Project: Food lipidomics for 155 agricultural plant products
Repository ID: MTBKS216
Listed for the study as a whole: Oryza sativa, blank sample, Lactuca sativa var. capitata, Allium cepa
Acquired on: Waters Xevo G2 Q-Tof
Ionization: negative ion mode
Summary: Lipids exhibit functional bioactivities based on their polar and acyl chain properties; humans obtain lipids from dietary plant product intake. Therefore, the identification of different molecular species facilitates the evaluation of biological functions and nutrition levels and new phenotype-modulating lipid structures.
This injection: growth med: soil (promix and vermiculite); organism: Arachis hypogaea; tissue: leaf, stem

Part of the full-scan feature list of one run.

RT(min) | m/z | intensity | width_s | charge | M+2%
8.19 | 694.451 | 2.8e2 | 3 | - | -
8.19 | 697.488 | 4.2e2 | 3 | - | -
8.19 | 986.828 | 3.1e2 | 3 | - | -
8.20 | 299.201 | 8.9e2 | 3 | - | -
8.20 | 144.882 | 6.3e2 | 3 | - | -
8.20 | 322.715 | 3.8e2 | 2 | - | -
8.21 | 739.457 | 2.4e2 | 2 | - | -
8.21 | 136.051 | 2.3e2 | 5 | - | -
8.21 | 320.718 | 4.8e2 | 1 | - | -
8.21 | 696.473 | 4.8e2 | 3 | - | -
8.21 | 199.806 | 4.5e2 | 6 | - | -
8.21 | 673.480 | 3.4e2 | 3 | - | -
8.21 | 756.438 | 3.3e2 | 4 | - | -
8.22 | 693.447 | 4.7e2 | 2 | - | -
8.22 | 119.024 | 3.0e2 | 2 | - | -
8.23 | 109.041 | 6.9e2 | 14 | - | -
8.23 | 734.468 | 3.0e2 | 2 | - | -
8.23 | 142.884 | 3.9e2 | 3 | - | -
8.23 | 673.469 | 2.8e2 | 2 | - | -
8.23 | 127.052 | 2.0e2 | 1 | - | -
8.24 | 669.449 | 6.7e2 | 6 | - | -
8.24 | 699.496 | 3.6e2 | 3 | - | -
8.24 | 320.713 | 3.4e2 | 2 | - | -
8.24 | 221.844 | 4.6e2 | 2 | - | -
8.24 | 107.022 | 3.0e2 | 3 | - | -
8.24 | 288.754 | 2.0e2 | 3 | - | -
8.24 | 299.198 | 5.8e2 | 2 | - | -
8.25 | 122.033 | 2.8e2 | 2 | - | -
8.26 | 643.533 | 4.7e2 | 2 | - | -
8.26 | 693.437 | 2.8e2 | 2 | - | -
8.26 | 124.053 | 2.5e2 | 1 | - | -
8.26 | 673.482 | 5.1e2 | 3 | - | -
8.26 | 157.931 | 2.0e2 | 2 | - | -
8.27 | 802.574 | 2.0e2 | 2 | - | -
8.27 | 806.692 | 5.2e2 | 2 | - | -
8.27 | 101.935 | 2.7e2 | 4 | - | -
8.27 | 644.539 | 2.1e2 | 3 | - | -
8.28 | 806.713 | 8.2e2 | 3 | - | -
8.28 | 324.706 | 2.4e2 | 2 | - | -
8.28 | 255.819 | 2.1e2 | 3 | - | -
8.29 | 159.973 | 3.4e2 | 3 | - | -
8.29 | 937.519 | 2.7e2 | 2 | - | -
8.29 | 123.058 | 2.1e2 | 3 | - | -
8.29 | 485.287 | 2.0e2 | 2 | - | -
8.30 | 146.968 | 8.3e2 | 2 | - | -
8.30 | 199.810 | 5.0e2 | 2 | - | -
8.30 | 938.549 | 2.8e2 | 1 | - | -
8.30 | 670.464 | 4.3e2 | 3 | - | -
8.31 | 322.713 | 4.6e2 | 3 | - | -
8.31 | 673.465 | 3.5e2 | 2 | - | -
8.31 | 694.459 | 2.6e2 | 2 | - | -
8.32 | 142.881 | 3.7e2 | 3 | - | -
8.32 | 937.535 | 3.2e2 | 2 | - | -
8.32 | 997.799 | 2.4e2 | 4 | - | -
8.32 | 805.712 | 6.9e2 | 1 | - | -
8.32 | 320.716 | 4.4e2 | 3 | - | -
8.32 | 257.815 | 2.1e2 | 4 | - | -
8.33 | 144.923 | 2.2e2 | 3 | - | -
8.33 | 564.579 | 4.9e2 | 2 | - | -
8.33 | 696.464 | 3.7e2 | 3 | - | -
8.34 | 144.882 | 5.1e2 | 4 | - | -
8.34 | 673.477 | 4.1e2 | 2 | - | -
8.34 | 130.039 | 2.6e2 | 2 | - | -
8.34 | 615.540 | 2.2e2 | 2 | - | -
8.34 | 998.804 | 3.1e2 | 2 | - | -
8.35 | 734.454 | 2.8e2 | 4 | - | -
8.35 | 139.004 | 2.1e2 | 2 | - | -
8.35 | 735.456 | 2.4e2 | 2 | - | -
8.35 | 167.873 | 2.1e2 | 2 | - | -
8.36 | 159.973 | 2.9e2 | 1 | - | -
8.36 | 669.457 | 6.9e2 | 6 | - | -
8.36 | 219.843 | 6.5e2 | 1 | - | -
8.36 | 299.198 | 5.9e2 | 2 | - | -
8.36 | 937.548 | 3.3e2 | 2 | - | -
8.36 | 324.713 | 3.0e2 | 3 | - | -
8.36 | 146.883 | 2.0e2 | 2 | - | -
8.37 | 195.808 | 8.8e2 | 3 | - | -
8.37 | 322.716 | 5.5e2 | 2 | - | -
8.37 | 318.716 | 3.4e2 | 2 | - | -
8.37 | 134.034 | 3.3e2 | 2 | - | -
8.37 | 123.056 | 2.3e2 | 3 | - | -
8.37 | 106.041 | 3.2e2 | 2 | - | -
8.37 | 952.501 | 2.6e2 | 3 | - | -
8.37 | 160.840 | 2.2e2 | 2 | - | -
8.37 | 300.206 | 2.4e2 | 2 | - | -
8.38 | 697.480 | 7.3e2 | 3 | 1 | -
8.38 | 670.448 | 4.1e2 | 1 | - | -
8.38 | 134.895 | 3.1e2 | 1 | - | -
8.38 | 319.231 | 3.1e2 | 4 | - | -
8.39 | 696.468 | 4.3e2 | 4 | - | -
8.39 | 139.006 | 3.0e2 | 2 | - | -
8.39 | 219.845 | 6.2e2 | 7 | - | -
8.39 | 673.478 | 5.7e2 | 4 | - | -
8.39 | 756.441 | 3.4e2 | 1 | - | -
8.39 | 221.840 | 3.4e2 | 3 | - | -
8.39 | 938.543 | 3.3e2 | 2 | - | -
8.39 | 146.967 | 3.2e2 | 6 | - | -
8.40 | 299.203 | 6.9e2 | 4 | - | -
8.40 | 124.052 | 3.0e2 | 2 | - | -
8.40 | 187.935 | 2.2e2 | 1 | - | -
8.40 | 669.445 | 6.0e2 | 4 | - | -
8.40 | 322.719 | 5.6e2 | 3 | - | -
8.40 | 146.880 | 2.4e2 | 4 | - | -
8.40 | 136.050 | 2.0e2 | 3 | - | -
8.41 | 101.935 | 4.5e2 | 3 | - | -
8.42 | 320.713 | 3.2e2 | 4 | - | -
8.42 | 756.453 | 2.4e2 | 2 | - | -
8.42 | 107.025 | 2.3e2 | 2 | - | -
8.43 | 695.459 | 8.1e2 | 4 | - | -
8.43 | 144.881 | 5.7e2 | 3 | - | -
8.43 | 261.894 | 5.0e2 | 2 | - | -
8.43 | 199.806 | 3.4e2 | 2 | - | -
8.43 | 102.936 | 3.1e2 | 2 | - | -
8.43 | 134.892 | 2.5e2 | 2 | - | -
8.43 | 698.496 | 2.5e2 | 2 | - | -
8.44 | 937.517 | 3.2e2 | 2 | - | -
8.44 | 1000.831 | 3.2e2 | 3 | - | -
8.44 | 136.053 | 2.0e2 | 2 | - | -
8.44 | 106.041 | 7.6e2 | 1 | - | -
8.44 | 142.880 | 3.6e2 | 2 | - | -
8.44 | 1021.828 | 2.6e2 | 2 | - | -
8.44 | 119.025 | 2.0e2 | 2 | - | -
8.45 | 999.815 | 4.2e2 | 4 | - | -
8.45 | 734.462 | 2.7e2 | 4 | - | -
8.45 | 734.442 | 6.9e2 | 3 | - | -
8.46 | 201.953 | 3.8e2 | 3 | - | -
8.46 | 255.820 | 3.6e2 | 2 | - | -
8.46 | 121.041 | 2.6e2 | 4 | - | -
8.47 | 696.465 | 5.8e2 | 2 | - | -
8.47 | 1000.808 | 2.7e2 | 2 | - | -
8.48 | 693.452 | 5.2e2 | 4 | - | -
8.48 | 951.516 | 2.2e2 | 2 | - | -
8.48 | 137.035 | 2.2e2 | 2 | - | -
8.49 | 672.470 | 8.5e2 | 11 | - | -
8.49 | 124.053 | 4.7e2 | 2 | - | -
8.49 | 320.718 | 2.8e2 | 2 | - | -
8.49 | 136.051 | 2.3e2 | 2 | - | -
8.49 | 130.041 | 2.1e2 | 3 | - | -
8.49 | 199.805 | 6.0e2 | 8 | - | -
8.49 | 587.504 | 2.7e2 | 2 | - | -
8.50 | 111.008 | 3.2e2 | 2 | - | -
8.50 | 187.942 | 3.2e2 | 2 | - | -
8.51 | 320.709 | 2.9e2 | 2 | - | -
8.51 | 221.842 | 3.8e2 | 2 | - | -
8.52 | 322.713 | 4.3e2 | 2 | - | -
8.52 | 734.464 | 3.6e2 | 3 | - | -
8.52 | 142.883 | 3.9e2 | 6 | - | -
8.52 | 102.934 | 3.0e2 | 2 | - | -
8.52 | 148.049 | 2.3e2 | 3 | - | -
8.53 | 299.199 | 6.7e2 | 4 | - | -
8.53 | 255.821 | 2.8e2 | 1 | - | -
8.53 | 110.037 | 2.7e2 | 1 | - | -
8.53 | 951.502 | 5.2e2 | 2 | - | -
8.53 | 693.442 | 3.5e2 | 1 | - | -
8.54 | 123.058 | 4.8e2 | 2 | - | -
8.54 | 694.459 | 3.4e2 | 2 | - | -
8.55 | 672.473 | 7.7e2 | 5 | 1 | -
8.55 | 146.964 | 3.5e2 | 4 | - | -
8.55 | 106.043 | 2.9e2 | 2 | - | -
8.55 | 135.020 | 2.2e2 | 3 | - | -
8.55 | 485.286 | 3.2e2 | 3 | - | -
8.55 | 729.420 | 2.1e2 | 1 | - | -
8.56 | 670.449 | 5.0e2 | 3 | - | -
8.56 | 199.808 | 4.7e2 | 2 | - | -
8.56 | 257.818 | 3.7e2 | 2 | - | -
8.56 | 937.521 | 3.3e2 | 3 | - | -
8.57 | 672.461 | 4.9e2 | 2 | - | -
8.57 | 134.037 | 3.3e2 | 2 | - | -
8.57 | 159.978 | 2.5e2 | 5 | - | -
8.58 | 697.487 | 6.3e2 | 2 | - | -
8.58 | 669.456 | 5.8e2 | 3 | - | -
8.58 | 197.810 | 8.2e2 | 2 | - | -
8.58 | 299.203 | 7.8e2 | 6 | - | -
8.58 | 697.480 | 5.6e2 | 2 | - | -
8.58 | 160.847 | 4.4e2 | 2 | - | -
8.58 | 130.043 | 2.0e2 | 2 | - | -
8.59 | 146.967 | 5.6e2 | 3 | - | -
8.59 | 101.931 | 2.7e2 | 3 | - | -
8.59 | 106.039 | 3.3e2 | 3 | - | -
8.59 | 148.056 | 2.4e2 | 2 | - | -
8.59 | 691.446 | 2.0e2 | 2 | - | -
8.60 | 107.023 | 2.0e2 | 2 | - | -
8.61 | 144.882 | 6.4e2 | 3 | - | -
8.61 | 139.003 | 4.1e2 | 2 | - | -
8.61 | 320.714 | 3.8e2 | 1 | - | -
8.61 | 937.537 | 4.5e2 | 4 | 1 | 26
8.61 | 286.756 | 2.1e2 | 2 | - | -
8.62 | 324.711 | 2.3e2 | 2 | - | -
8.62 | 951.515 | 2.4e2 | 2 | - | -
8.63 | 219.848 | 4.7e2 | 2 | - | -
8.63 | 257.819 | 5.6e2 | 1 | - | -
8.63 | 191.021 | 2.4e2 | 3 | - | -
8.65 | 219.844 | 5.2e2 | 1 | - | -
8.66 | 142.882 | 3.5e2 | 4 | - | -
8.66 | 146.967 | 2.4e2 | 2 | - | -
8.66 | 123.056 | 2.5e2 | 2 | - | -
8.66 | 322.716 | 4.0e2 | 3 | - | -
8.66 | 199.803 | 3.3e2 | 3 | - | -
8.66 | 735.477 | 2.0e2 | 2 | - | -
8.67 | 699.486 | 3.2e2 | 6 | - | -
